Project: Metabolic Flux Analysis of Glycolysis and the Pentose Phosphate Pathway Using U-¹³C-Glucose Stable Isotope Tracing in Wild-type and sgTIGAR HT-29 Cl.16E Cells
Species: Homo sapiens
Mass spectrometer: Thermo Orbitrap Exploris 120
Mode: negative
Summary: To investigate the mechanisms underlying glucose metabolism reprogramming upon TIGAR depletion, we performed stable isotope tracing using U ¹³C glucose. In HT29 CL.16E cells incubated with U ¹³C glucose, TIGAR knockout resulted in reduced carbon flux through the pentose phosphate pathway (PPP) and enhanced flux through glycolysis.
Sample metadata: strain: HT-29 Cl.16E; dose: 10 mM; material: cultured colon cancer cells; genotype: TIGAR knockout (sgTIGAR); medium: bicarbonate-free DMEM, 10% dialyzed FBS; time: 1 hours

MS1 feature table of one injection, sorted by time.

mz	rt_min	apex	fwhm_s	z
551.0041	4.25	1.7e6	6	-
986.0116	4.25	1.9e6	5	-
944.0071	4.25	1.1e6	2	-
117.2580	4.25	7.5e5	4	-
879.5455	4.26	1.3e6	2	-
607.3696	4.26	1.1e6	4	-
509.0215	4.26	1.7e6	2	-
551.0675	4.27	6.3e5	2	-
209.0043	4.27	5.5e5	1	-
223.0126	4.28	1.0e6	9	-
469.0569	4.28	5.5e5	2	-
223.0269	4.29	9.6e5	5	-
1045.0550	4.29	7.5e5	3	-
469.0119	4.29	1.1e6	1	-
551.0574	4.30	1.6e6	5	-
973.5295	4.30	1.4e6	10	-
387.0130	4.30	1.3e6	1	-
715.0795	4.30	1.2e6	2	-
485.0032	4.30	1.2e6	11	-
633.0080	4.30	1.1e6	2	-
106.7838	4.30	9.3e5	4	-
600.0310	4.30	1.6e6	3	-
345.0154	4.30	1.5e6	1	-
190.0155	4.30	1.4e6	4	-
764.0370	4.30	1.2e6	3	-
682.0338	4.31	1.6e6	2	-
223.0279	4.31	1.3e6	2	-
168.9893	4.31	7.9e5	13	-
76.2561	4.31	6.1e5	2	-
650.0127	4.31	5.2e5	10	-
636.0099	4.31	5.2e5	2	-
354.0216	4.31	1.8e6	2	-
518.0278	4.31	1.7e6	3	-
436.0248	4.31	1.6e6	2	-
822.0060	4.31	1.3e6	10	-
492.9902	4.32	1.5e6	14	-
813.0153	4.32	1.1e6	16	-
446.9816	4.32	7.4e5	2	-
607.3684	4.32	6.9e5	4	-
856.0777	4.32	6.0e5	3	-
732.0159	4.32	4.9e5	4	-
137.7589	4.32	4.5e5	1	-
850.0233	4.33	8.6e5	7	-
263.0125	4.33	7.1e5	8	-
91.0504	4.33	5.8e5	4	-
305.0117	4.33	1.7e6	4	-
269.9429	4.33	4.2e5	2	-
328.9844	4.34	4.5e5	6	-
387.0427	4.34	1.2e6	2	-
1026.0098	4.34	9.7e5	6	-
903.5068	4.34	7.5e5	5	-
862.0039	4.34	1.0e6	6	-
575.9969	4.35	5.2e5	5	-
241.0929	4.35	5.2e5	3	-
137.7589	4.35	3.6e5	2	-
905.0104	4.35	7.0e5	5	-
114.0561	4.35	4.3e5	4	-
529.0377	4.35	3.6e5	2	-
128.0354	4.35	3.5e5	9	-
944.0065	4.36	1.3e6	5	-
403.0000	4.36	1.0e6	8	-
895.0185	4.36	1.0e6	1	-
862.5057	4.36	7.2e5	5	-
985.5103	4.36	6.7e5	7	-
99.0063	4.36	6.0e5	3	-
528.9847	4.36	4.5e5	2	-
741.0046	4.36	3.8e5	5	-
410.9872	4.36	1.7e6	9	-
365.0315	4.36	5.5e5	10	-
610.9879	4.36	3.9e5	3	-
76.2560	4.36	3.6e5	2	-
283.0285	4.37	6.7e5	14	-
472.0036	4.38	5.1e5	11	-
956.4893	4.38	3.4e5	5	-
91.2231	4.38	2.1e5	4	-
944.5086	4.38	7.2e5	2	-
780.0011	4.38	6.1e5	7	-
342.1124	4.38	4.7e5	3	-
181.0288	4.38	1.9e5	2	-
141.0206	4.39	1.4e6	4	-
143.9914	4.39	1.3e6	4	-
423.1120	4.39	7.9e5	2	-
996.9886	4.39	5.9e5	4	-
945.0094	4.39	2.8e5	4	-
112.9225	4.39	2.7e5	4	-
427.0187	4.39	1.1e6	11	-
112.0517	4.39	6.4e5	21	-
510.0249	4.39	1.9e5	1	-
387.0075	4.39	5.8e5	2	-
611.0407	4.39	2.3e5	3	-
140.9039	4.39	2.0e5	3	-
1026.5108	4.40	5.2e5	5	-
493.9941	4.40	2.6e5	3	-
697.9973	4.40	2.6e5	4	-
164.0387	4.40	1.8e6	8	-
141.0213	4.40	1.3e6	2	-
914.9862	4.40	6.5e5	4	-
223.0274	4.40	5.5e5	4	-
821.5039	4.40	5.5e5	2	-
79.5607	4.40	2.9e5	3	-
231.0487	4.40	2.5e5	3	-
100.0404	4.40	1.8e5	4	-
200.0540	4.41	1.8e6	6	-
823.0079	4.41	3.2e5	2	-
1000.9825	4.41	2.8e5	4	-
149.0455	4.41	2.7e5	2	-
140.9989	4.41	1.8e5	3	-
791.9819	4.41	8.2e5	5	-
492.0509	4.41	7.9e5	7	-
696.9887	4.41	3.6e5	1	-
832.9830	4.42	7.5e5	4	-
873.9846	4.42	6.6e5	5	-
915.4877	4.42	4.2e5	3	-
997.4903	4.42	3.1e5	4	-
860.9948	4.42	2.5e5	7	-
410.0479	4.42	6.0e5	7	-
751.4817	4.42	2.4e5	4	-
714.9971	4.42	2.2e5	2	-
714.9557	4.42	2.1e5	2	-
70.3376	4.43	1.7e6	2	-
1008.9694	4.43	8.4e5	6	-
844.9637	4.43	5.5e5	7	-
738.0600	4.43	5.5e5	4	1
882.0185	4.43	2.5e5	4	-
881.9716	4.43	2.2e5	2	-
574.0538	4.43	6.0e5	6	1
874.4858	4.43	3.8e5	2	-
836.9763	4.43	3.7e5	6	-
902.0663	4.43	2.7e5	5	-
203.0232	4.43	2.3e5	9	-
938.0814	4.43	1.9e5	4	-
201.0255	4.44	1.4e6	7	-
656.0568	4.44	5.4e5	5	1
927.4682	4.44	2.3e5	4	2
247.0450	4.44	2.3e5	4	-
963.9741	4.44	1.8e5	4	-
922.9726	4.44	1.8e5	3	-
307.9976	4.44	6.2e5	7	-
820.0632	4.44	5.1e5	4	-
833.4850	4.44	4.9e5	2	-
718.0127	4.44	4.7e5	5	-
636.0098	4.44	4.6e5	8	-
885.9650	4.44	4.4e5	6	2
918.9796	4.44	3.1e5	5	-
1009.4704	4.44	2.4e5	5	-
840.9698	4.44	2.3e5	4	-
733.0134	4.44	2.1e5	2	-
915.9887	4.44	1.9e5	4	-
896.0216	4.44	1.8e5	2	-
590.9673	4.44	1.7e5	6	-
74.0247	4.44	4.9e5	1	-
235.9736	4.44	3.3e5	2	-
803.9622	4.44	2.5e5	6	2
938.9477	4.44	2.4e5	5	-
746.9862	4.44	1.8e5	2	-
799.9685	4.45	2.0e5	2	-
926.9668	4.45	8.0e5	8	-
750.9802	4.45	5.5e5	6	-
967.9681	4.45	3.3e5	6	1
778.9921	4.45	2.7e5	7	-
390.0005	4.46	6.9e5	10	-
239.0597	4.46	2.0e5	4	-
979.9488	4.46	1.9e5	6	-
143.9914	4.46	1.6e6	3	-
119.0170	4.46	5.5e5	2	-
934.9536	4.46	1.9e5	4	-
201.0255	4.47	1.4e6	14	1
754.9734	4.47	3.6e5	8	-
225.9945	4.47	6.6e5	7	-
762.9607	4.48	3.6e5	6	-
119.0170	4.48	8.1e5	2	-
249.0163	4.48	4.2e5	8	-
195.0509	4.48	3.5e5	1	-
709.9786	4.48	3.0e5	7	-
89.0244	4.49	5.5e5	6	-
672.9706	4.49	3.4e5	9	-
161.0455	4.49	2.6e5	4	-
443.1407	4.49	2.2e5	3	-
259.0912	4.49	2.0e5	6	-
614.9861	4.49	2.0e5	6	-
856.9445	4.49	1.7e5	3	-
88.0404	4.51	4.9e5	5	-
135.0299	4.51	4.5e5	4	-
566.0432	4.52	7.5e5	2	1
648.0462	4.52	6.5e5	2	1
672.0076	4.52	4.5e5	2	1
754.0104	4.52	4.4e5	2	1
836.0139	4.52	3.6e5	1	1
730.0495	4.52	2.9e5	2	1
918.0164	4.52	2.0e5	2	1
320.0340	4.52	1.3e6	2	1
402.0370	4.52	1.2e6	3	1
484.0401	4.52	8.9e5	2	1
154.9474	4.52	7.4e5	2	-
89.0244	4.52	6.8e5	1	-
238.0309	4.52	6.8e5	2	-
590.0044	4.52	2.5e5	2	-
851.0246	4.52	1.8e5	2	-
221.0307	4.53	1.3e6	2	1
196.0543	4.53	7.7e5	1	-
